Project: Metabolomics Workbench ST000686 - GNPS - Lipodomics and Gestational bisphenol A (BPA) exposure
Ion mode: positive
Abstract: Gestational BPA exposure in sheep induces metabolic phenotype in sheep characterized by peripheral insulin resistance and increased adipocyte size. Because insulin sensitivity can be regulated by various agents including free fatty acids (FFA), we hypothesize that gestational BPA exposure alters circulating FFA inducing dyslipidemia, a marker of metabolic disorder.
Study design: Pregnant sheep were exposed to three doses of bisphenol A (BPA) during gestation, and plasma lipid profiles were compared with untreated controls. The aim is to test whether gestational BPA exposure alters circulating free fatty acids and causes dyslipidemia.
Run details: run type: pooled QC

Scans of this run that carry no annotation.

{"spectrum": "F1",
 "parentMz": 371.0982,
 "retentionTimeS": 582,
 "ms2": [[355.0688,100],[266.9991,49],[371.1000,42],[129.0538,18],[285.0109,16],[135.1149,11],[250.9690,10],[73.0480,10],[149.0452,9],[147.0643,8]]}

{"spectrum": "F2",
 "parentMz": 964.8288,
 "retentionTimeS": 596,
 "ms2": [[964.8225,100],[577.5218,8],[653.5537,7],[575.5022,7],[88.1130,6],[947.7758,2],[603.5345,2],[888.7287,2],[905.6389,2],[601.5181,1]]}

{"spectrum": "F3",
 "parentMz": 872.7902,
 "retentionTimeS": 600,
 "ms2": [[575.4965,100],[855.7365,86],[574.4927,81],[599.4971,61],[601.5114,54],[600.5076,51],[577.5109,51],[576.5078,49],[573.4858,39],[598.4924,39]]}

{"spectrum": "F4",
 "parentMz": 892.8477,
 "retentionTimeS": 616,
 "ms2": [[892.8474,100],[612.6087,20],[262.2532,12],[264.2687,8],[577.5203,5],[88.1126,5],[881.7632,4],[612.5044,2],[874.8546,1],[599.5056,1]]}

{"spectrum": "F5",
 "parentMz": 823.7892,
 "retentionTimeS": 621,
 "ms2": [[550.4921,100],[524.4765,69],[578.5237,63],[549.4888,56],[523.4728,43],[577.5200,27],[552.5081,26],[551.5038,13],[522.4605,6],[606.5542,5]]}

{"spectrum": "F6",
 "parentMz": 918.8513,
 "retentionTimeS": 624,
 "ms2": [[614.8971,100],[613.8931,75],[918.8638,22],[615.8986,6],[575.5024,6],[601.5186,6],[577.5180,6],[612.8864,6]]}

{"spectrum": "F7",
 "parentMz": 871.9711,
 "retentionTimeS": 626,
 "ms2": [[575.5049,100],[599.5042,79],[601.5207,53],[857.7650,44],[855.7460,33],[577.5201,32],[573.4905,25],[551.5056,17],[589.5189,12],[545.4970,11]]}

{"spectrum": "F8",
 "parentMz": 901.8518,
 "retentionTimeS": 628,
 "ms2": [[602.5222,100],[604.5382,84],[601.5195,70],[603.5351,60],[884.7803,58],[600.5087,47],[628.5400,27],[599.5050,24],[578.5239,22],[606.5541,13]]}

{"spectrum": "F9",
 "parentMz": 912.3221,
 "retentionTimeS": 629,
 "ms2": [[591.5345,100],[905.7549,71],[912.3165,63],[894.8638,38],[625.5190,31],[613.5195,27],[895.7740,25],[608.8630,19],[609.8672,15],[607.8549,15]]}

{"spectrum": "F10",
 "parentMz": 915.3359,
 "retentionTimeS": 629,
 "ms2": [[915.3370,100],[611.8804,41],[610.8747,38],[612.8864,23],[616.5400,11],[618.5551,10],[613.8914,9],[602.5238,8],[615.5367,7],[617.5516,5]]}

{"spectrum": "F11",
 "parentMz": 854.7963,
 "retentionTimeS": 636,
 "ms2": [[854.8007,100],[580.5284,36],[579.5242,22],[581.5321,21],[554.5115,20],[553.5101,15],[555.5150,11],[578.5203,8],[552.5027,7],[577.5181,5]]}

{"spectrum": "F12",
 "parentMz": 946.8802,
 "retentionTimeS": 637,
 "ms2": [[946.8832,100],[88.1132,31]]}

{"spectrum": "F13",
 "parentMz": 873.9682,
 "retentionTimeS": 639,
 "ms2": [[575.5041,100],[601.5204,85],[577.5194,73],[591.5353,48],[576.5056,37],[603.5361,35],[600.5063,28],[369.3522,26],[856.7513,19],[599.5051,13]]}

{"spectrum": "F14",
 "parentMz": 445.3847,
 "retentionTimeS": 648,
 "ms2": [[417.3730,100],[427.3583,75],[139.0745,70],[307.3003,63],[289.2882,48],[385.3446,42],[399.3610,42],[137.0586,35],[341.0177,33],[403.3541,33]]}

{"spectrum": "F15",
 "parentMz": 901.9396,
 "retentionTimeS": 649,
 "ms2": [[603.5330,100],[602.5204,94],[604.5359,56],[601.5157,55],[605.5500,24],[884.7831,20],[628.5319,13],[885.7870,10],[841.7758,10],[600.5024,10]]}

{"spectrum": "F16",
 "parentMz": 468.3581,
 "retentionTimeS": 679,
 "ms2": [[468.3588,100],[202.0596,24],[425.3392,22],[188.0446,9],[257.1136,5],[189.0523,4],[159.0401,3],[453.3337,2],[327.1940,2],[244.1079,1]]}

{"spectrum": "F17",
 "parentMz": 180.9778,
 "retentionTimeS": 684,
 "ms2": [[98.9754,100],[103.1146,48],[152.0618,43],[71.9614,12],[78.0040,8],[121.1203,8],[54.9920,7],[139.0908,6],[123.0913,5],[121.0268,5]]}

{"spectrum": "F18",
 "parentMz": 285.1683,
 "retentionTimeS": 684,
 "ms2": [[285.1662,100],[165.0051,26],[149.0227,24],[155.0295,24],[229.1069,7],[225.0512,7],[189.1618,6],[181.0130,6],[229.1913,5],[199.0225,5]]}

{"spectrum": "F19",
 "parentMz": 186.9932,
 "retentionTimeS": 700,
 "ms2": [[104.9922,100],[169.9648,31],[127.9543,27],[186.9947,21],[145.0968,7],[88.0242,6],[128.9614,4]]}

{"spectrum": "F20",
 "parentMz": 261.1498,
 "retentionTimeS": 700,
 "ms2": [[98.9745,100],[242.9723,51],[139.9998,45],[99.9771,33],[141.0040,32],[201.0576,29],[159.0315,24],[160.0344,21],[220.0563,19],[200.9237,18]]}

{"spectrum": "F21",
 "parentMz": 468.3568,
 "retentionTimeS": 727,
 "ms2": [[468.3580,100],[425.3397,20],[202.0593,18],[188.0435,6],[189.0510,4],[257.1147,3],[453.3340,2],[159.0410,2],[451.3598,1],[244.1068,1]]}
